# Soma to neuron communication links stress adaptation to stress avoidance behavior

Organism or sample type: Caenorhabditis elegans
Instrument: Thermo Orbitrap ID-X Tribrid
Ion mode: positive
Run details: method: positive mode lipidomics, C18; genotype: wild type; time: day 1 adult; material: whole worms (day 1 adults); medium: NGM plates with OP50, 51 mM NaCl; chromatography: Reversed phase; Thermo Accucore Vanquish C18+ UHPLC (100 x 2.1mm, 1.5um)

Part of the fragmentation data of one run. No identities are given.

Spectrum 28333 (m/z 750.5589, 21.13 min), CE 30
strong (>30%): 88.1121
medium (5-30%): 142.9727 440.8666 617.2236 698.4307

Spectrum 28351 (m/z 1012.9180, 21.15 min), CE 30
strong (>30%): 199.4497 271.4136 508.7985 625.7107 859.5284

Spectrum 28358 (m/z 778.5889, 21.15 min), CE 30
strong (>30%): 116.1435 761.6561
medium (5-30%): 548.7732

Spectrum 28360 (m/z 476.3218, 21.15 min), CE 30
strong (>30%): 88.1122 102.1279 127.8695 179.8890 182.1683 184.0597 303.3525 373.7451

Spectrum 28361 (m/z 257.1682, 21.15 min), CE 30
strong (>30%): 257.1678
medium (5-30%): 73.1866 83.5635 100.4021 121.0242 121.2718 228.7270

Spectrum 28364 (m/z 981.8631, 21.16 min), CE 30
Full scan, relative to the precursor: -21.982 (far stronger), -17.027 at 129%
strong (>30%): 204.0452 208.6285 321.4455

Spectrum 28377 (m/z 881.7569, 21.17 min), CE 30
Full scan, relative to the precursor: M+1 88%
strong (>30%): 881.7554
medium (5-30%): 95.0854 97.9730 577.5209
weak (<5%): 384.1457 502.4104 524.8045

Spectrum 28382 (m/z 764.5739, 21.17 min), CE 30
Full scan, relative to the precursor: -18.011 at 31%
strong (>30%): 102.1275
medium (5-30%): 111.2755
weak (<5%): 91.7397 104.4394 121.6104 127.1932 166.8168

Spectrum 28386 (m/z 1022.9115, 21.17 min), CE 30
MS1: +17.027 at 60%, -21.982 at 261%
strong (>30%): 153.9720 173.0662 463.9939 544.0462 902.3570

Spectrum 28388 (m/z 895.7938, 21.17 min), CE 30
strong (>30%): 301.1643 325.2754 610.4932 777.3917 850.4571

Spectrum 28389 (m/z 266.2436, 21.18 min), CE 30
strong (>30%): 102.1274
medium (5-30%): 116.1434
weak (<5%): 50.7873 51.2216 51.7845 68.2889 115.0462

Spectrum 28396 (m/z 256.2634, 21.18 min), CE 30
strong (>30%): 256.2634
medium (5-30%): 54.3249 59.9908 64.9352 90.5923 122.7527 132.2088 155.7071

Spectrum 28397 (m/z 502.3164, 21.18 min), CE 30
strong (>30%): 88.1120
medium (5-30%): 63.2388 99.4749 139.3444 217.3263 238.2236

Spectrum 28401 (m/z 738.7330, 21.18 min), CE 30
strong (>30%): 164.0897 197.9876 205.0860 217.1771 350.2023 372.1654 494.2254 569.6721 572.1257

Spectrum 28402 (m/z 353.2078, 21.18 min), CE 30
strong (>30%): 102.1278
medium (5-30%): 200.2145 334.1283 338.4194

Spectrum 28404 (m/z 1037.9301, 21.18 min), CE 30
strong (>30%): 139.0246 358.3754 467.4456 863.1661

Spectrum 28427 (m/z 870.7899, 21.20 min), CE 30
strong (>30%): 95.0850 100.0147 234.9341 585.4852 603.5434

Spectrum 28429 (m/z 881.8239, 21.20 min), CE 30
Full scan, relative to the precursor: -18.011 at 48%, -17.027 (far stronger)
strong (>30%): 99.1030 249.9962 250.1056 292.0386 324.6722 593.5409 699.8724

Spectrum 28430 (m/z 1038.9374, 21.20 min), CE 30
strong (>30%): 177.7676 184.2098 284.6118 290.1790 606.5021

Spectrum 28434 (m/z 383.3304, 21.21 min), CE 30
strong (>30%): 383.3314
medium (5-30%): 60.9959 119.7385 134.7041 167.1329

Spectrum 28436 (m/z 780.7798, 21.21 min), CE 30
strong (>30%): 184.0753 211.0591 230.9172 356.7101 758.3788

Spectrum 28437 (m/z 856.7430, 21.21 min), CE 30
strong (>30%): 136.6802 148.0670 391.9556 856.7558
medium (5-30%): 96.4297

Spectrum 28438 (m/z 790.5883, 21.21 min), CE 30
strong (>30%): 89.0597 184.0729 220.0081 672.0859

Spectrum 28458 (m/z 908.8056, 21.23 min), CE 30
strong (>30%): 95.0856 100.9761 102.1270 109.1012 465.1689 604.5407 626.5228 652.9478

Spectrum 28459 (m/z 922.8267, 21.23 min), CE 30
strong (>30%): 102.1275
medium (5-30%): 189.1482 194.8356 733.9756 889.3582

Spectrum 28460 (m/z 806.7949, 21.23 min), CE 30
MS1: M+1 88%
strong (>30%): 98.9929 107.9899 184.0733

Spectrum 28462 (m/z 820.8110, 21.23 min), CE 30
strong (>30%): 102.1277 132.1130 184.0741 424.8586 579.7126

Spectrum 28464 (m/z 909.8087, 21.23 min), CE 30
strong (>30%): 102.1276 106.7387 155.3742 306.5172 496.9694

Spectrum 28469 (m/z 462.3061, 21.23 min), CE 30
strong (>30%): 54.9698 88.1119 205.1983 369.9150

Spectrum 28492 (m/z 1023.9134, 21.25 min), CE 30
strong (>30%): 114.2098 114.2233 115.7991 150.7126 240.1429 260.7047 311.2238 661.7761

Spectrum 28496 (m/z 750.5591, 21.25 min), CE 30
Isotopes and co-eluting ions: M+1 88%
strong (>30%): 88.1121
medium (5-30%): 109.1015 378.0856 576.3297

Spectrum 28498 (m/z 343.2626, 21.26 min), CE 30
strong (>30%): 102.1275
medium (5-30%): 50.3736 51.7757 75.2664 141.0013

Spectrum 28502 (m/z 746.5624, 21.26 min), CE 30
strong (>30%): 89.0599 133.0864 149.9387 655.2190
medium (5-30%): 94.1004 475.3843

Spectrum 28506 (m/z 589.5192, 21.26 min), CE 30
strong (>30%): 69.0697 83.0853 95.0852 97.1013 135.1167 160.1985 271.0540 393.1039 589.5229

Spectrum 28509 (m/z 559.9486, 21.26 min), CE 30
strong (>30%): 102.1279 135.1061 137.0253 194.1009 525.9056

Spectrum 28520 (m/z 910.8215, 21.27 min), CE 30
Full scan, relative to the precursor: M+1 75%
strong (>30%): 591.5748 625.5198
medium (5-30%): 317.9247 368.1727 402.4024 419.6724 844.9615

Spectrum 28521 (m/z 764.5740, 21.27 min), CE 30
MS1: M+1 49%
strong (>30%): 102.1275
medium (5-30%): 627.8910
weak (<5%): 176.8796 741.2604

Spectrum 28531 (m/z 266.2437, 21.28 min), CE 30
strong (>30%): 102.1274
medium (5-30%): 116.1434
weak (<5%): 52.3918 65.6780 106.9178 149.6703 155.2228

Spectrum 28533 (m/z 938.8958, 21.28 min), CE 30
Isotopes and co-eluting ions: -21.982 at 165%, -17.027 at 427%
strong (>30%): 102.1274
medium (5-30%): 107.0328 275.9281 655.0237

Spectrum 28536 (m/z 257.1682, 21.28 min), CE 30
strong (>30%): 257.1678
medium (5-30%): 50.5444 59.4676 63.6914 64.5611 100.7142

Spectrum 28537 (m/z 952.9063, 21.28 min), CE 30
strong (>30%): 102.1272 108.3932 240.7067 491.9774

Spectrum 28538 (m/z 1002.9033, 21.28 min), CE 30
strong (>30%): 107.5657 116.2902 155.8861 201.8529 261.6588 383.0289

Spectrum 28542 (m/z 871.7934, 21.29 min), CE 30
strong (>30%): 97.1014 160.7992 234.0944 414.1733 871.7819

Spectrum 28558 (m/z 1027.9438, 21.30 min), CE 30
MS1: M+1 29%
strong (>30%): 108.7398 204.2913 302.9868 807.1245

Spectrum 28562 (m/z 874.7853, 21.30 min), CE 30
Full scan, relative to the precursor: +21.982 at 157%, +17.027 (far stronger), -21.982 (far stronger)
strong (>30%): 95.0853 109.1012 575.5027 589.5174
medium (5-30%): 93.0697 97.1011 111.1164 121.1012 123.1169 135.1166 149.1324 590.5205 591.5306 606.5551

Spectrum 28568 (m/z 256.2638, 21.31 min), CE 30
strong (>30%): 256.2632
medium (5-30%): 96.3089 127.0238 137.2629

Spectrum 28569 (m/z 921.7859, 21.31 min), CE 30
strong (>30%): 921.7867
medium (5-30%): 109.1020 135.1170 138.0750 420.9134 606.5482 607.5522 617.5451 618.5525 619.5601 620.5602 621.5703 639.5338

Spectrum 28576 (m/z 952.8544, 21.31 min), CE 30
strong (>30%): 102.1280 138.1592 144.0031 290.8570 503.5620 850.2586

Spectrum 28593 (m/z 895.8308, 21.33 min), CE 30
strong (>30%): 95.0855 96.0893 97.1013 109.1013 123.1172 148.9779 493.2229 577.5188 580.5365 591.5350 605.5424 608.5614 611.4968 627.5388

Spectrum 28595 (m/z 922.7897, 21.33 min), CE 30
strong (>30%): 922.7938
medium (5-30%): 102.1280 174.0298 353.3045 626.5148 637.5182

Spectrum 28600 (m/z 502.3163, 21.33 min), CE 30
strong (>30%): 88.1118
medium (5-30%): 102.1279 147.9333

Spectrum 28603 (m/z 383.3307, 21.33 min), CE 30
strong (>30%): 383.3310
medium (5-30%): 58.0351 91.9860 193.9793 365.4510

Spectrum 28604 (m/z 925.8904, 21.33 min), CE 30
strong (>30%): 261.2176 591.8121 666.9074 797.3137

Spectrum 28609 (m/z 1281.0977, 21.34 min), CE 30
strong (>30%): 300.4752 396.7344 788.4360 905.0868

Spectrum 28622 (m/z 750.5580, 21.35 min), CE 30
strong (>30%): 88.1120
medium (5-30%): 148.0894 152.1660 216.1900

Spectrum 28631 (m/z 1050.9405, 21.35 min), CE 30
strong (>30%): 131.2392 160.7006 314.6064 513.8214 604.8252 777.0258

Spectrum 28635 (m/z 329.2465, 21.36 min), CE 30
strong (>30%): 88.1122 102.1276
medium (5-30%): 83.7312 161.2239 180.3322 263.5847

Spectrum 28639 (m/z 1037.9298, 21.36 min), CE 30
strong (>30%): 111.2993 197.3867

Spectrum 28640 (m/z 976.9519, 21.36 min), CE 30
strong (>30%): 102.1275
medium (5-30%): 103.1310
weak (<5%): 199.9559 373.2026 520.3298

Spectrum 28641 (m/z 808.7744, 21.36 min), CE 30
strong (>30%): 86.8903 172.8446 184.0739 393.3083

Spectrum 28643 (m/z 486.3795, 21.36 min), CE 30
strong (>30%): 88.1120 98.5715 102.1279 148.7467 156.6956 163.7026 252.2267

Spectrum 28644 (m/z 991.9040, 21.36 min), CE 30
strong (>30%): 147.6387 148.8212 202.3697 312.6027 491.3361

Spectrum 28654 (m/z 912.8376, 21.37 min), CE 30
strong (>30%): 96.9568 97.1012 135.0587 261.1803 591.5745 613.5533 617.5485 627.5467 659.7700

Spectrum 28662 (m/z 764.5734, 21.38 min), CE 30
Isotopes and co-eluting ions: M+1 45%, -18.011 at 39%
strong (>30%): 102.1274
weak (<5%): 82.6758 168.0475 307.4140 644.7352

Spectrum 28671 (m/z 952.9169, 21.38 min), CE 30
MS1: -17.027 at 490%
strong (>30%): 102.1276 229.7690 344.5953
medium (5-30%): 116.2799 159.6933 319.6751

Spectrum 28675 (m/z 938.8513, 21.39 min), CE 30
strong (>30%): 102.1274 340.1621 619.4078

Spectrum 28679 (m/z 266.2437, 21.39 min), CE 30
strong (>30%): 102.1275
weak (<5%): 77.1637 94.3752 102.2058 104.8717 107.4099 133.5816 183.9613 228.5172

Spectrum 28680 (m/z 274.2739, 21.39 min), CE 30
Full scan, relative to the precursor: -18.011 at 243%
strong (>30%): 274.2742
medium (5-30%): 83.4308 92.5690 94.5986 103.8860 111.4432

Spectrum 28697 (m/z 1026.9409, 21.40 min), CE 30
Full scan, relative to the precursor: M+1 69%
strong (>30%): 275.7577 318.3937 735.3469 864.4268

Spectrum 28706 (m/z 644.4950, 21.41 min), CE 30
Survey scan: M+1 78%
strong (>30%): 89.0595 133.0858
medium (5-30%): 75.9216 177.1126

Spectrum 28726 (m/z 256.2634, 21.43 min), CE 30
strong (>30%): 256.2632
medium (5-30%): 65.7897

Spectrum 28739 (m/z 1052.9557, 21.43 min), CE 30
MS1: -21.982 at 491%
strong (>30%): 347.0950 403.3686 559.5934 641.1230

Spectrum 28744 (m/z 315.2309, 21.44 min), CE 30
strong (>30%): 88.1118
medium (5-30%): 60.4382 63.1814 102.1278 173.6177 272.3099

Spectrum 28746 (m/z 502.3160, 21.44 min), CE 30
strong (>30%): 88.1117
medium (5-30%): 59.2674 103.3503 112.4957 344.1905 486.4755

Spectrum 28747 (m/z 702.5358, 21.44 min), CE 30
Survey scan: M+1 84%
strong (>30%): 89.0599 133.0865 158.2021 692.0766

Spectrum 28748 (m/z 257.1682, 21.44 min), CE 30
strong (>30%): 257.1674
medium (5-30%): 167.8664 167.9339

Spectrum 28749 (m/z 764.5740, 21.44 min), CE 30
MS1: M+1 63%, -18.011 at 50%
strong (>30%): 102.1276
medium (5-30%): 152.8857 161.4919 224.5755 687.1617

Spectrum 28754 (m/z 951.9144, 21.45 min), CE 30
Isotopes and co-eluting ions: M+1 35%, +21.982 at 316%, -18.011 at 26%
strong (>30%): 102.1273
medium (5-30%): 103.1310 162.9582 163.9829 295.8545 573.8759 744.8344

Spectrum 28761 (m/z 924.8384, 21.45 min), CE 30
strong (>30%): 181.9777 300.1138 301.3667 419.7045 606.5572 639.5306 748.5990

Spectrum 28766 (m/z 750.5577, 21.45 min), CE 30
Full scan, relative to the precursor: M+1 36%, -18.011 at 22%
strong (>30%): 88.1119
medium (5-30%): 140.1622
weak (<5%): 84.9856 88.8868 225.8052 278.8474 626.4030

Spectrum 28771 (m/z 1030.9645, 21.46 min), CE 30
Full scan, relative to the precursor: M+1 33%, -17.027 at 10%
strong (>30%): 116.2786 130.9435 153.0362 177.5589

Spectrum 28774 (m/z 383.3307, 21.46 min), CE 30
strong (>30%): 383.3300
medium (5-30%): 71.9570 77.4973

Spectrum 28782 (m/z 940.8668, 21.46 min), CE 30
strong (>30%): 226.9898 284.1184 311.2390 458.9095

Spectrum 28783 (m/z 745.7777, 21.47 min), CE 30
strong (>30%): 89.0596 133.0862 211.8483 310.0568 311.8611

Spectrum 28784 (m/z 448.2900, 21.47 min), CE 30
strong (>30%): 51.7071 58.5462 59.8374 60.6808 88.1121 102.1274 205.7238

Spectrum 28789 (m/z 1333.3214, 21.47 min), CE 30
strong (>30%): 369.3519
medium (5-30%): 147.1172 161.1326 175.1484 243.2099 369.2945 370.3548
weak (<5%): 189.1633 215.2108 219.2098 259.2428 410.8517

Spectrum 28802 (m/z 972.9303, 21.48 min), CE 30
strong (>30%): 102.1275
medium (5-30%): 109.1015 327.9441 614.5233 615.5298 648.6077 649.6046 658.5853 659.5922 673.6109 687.6269 752.5771 779.3864
weak (<5%): 135.1172

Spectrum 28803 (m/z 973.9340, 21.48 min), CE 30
strong (>30%): 102.1275
medium (5-30%): 103.1311 156.8840 226.1813 650.5967 674.6248 882.6274

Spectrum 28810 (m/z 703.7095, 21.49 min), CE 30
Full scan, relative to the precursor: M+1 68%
strong (>30%): 89.0597 105.9183 115.8588 133.0859 378.0159 419.8863 490.9440 540.5784

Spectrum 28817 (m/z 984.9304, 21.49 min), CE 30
strong (>30%): 107.0853 109.1009 119.0858 121.1012 123.1172 627.5361 641.5499 659.6085 661.6130 671.5920 685.6158
medium (5-30%): 379.2777 687.6370

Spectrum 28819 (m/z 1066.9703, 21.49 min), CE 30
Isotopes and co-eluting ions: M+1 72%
strong (>30%): 111.9168 180.8626 221.9512 282.7485 371.7177 557.7083
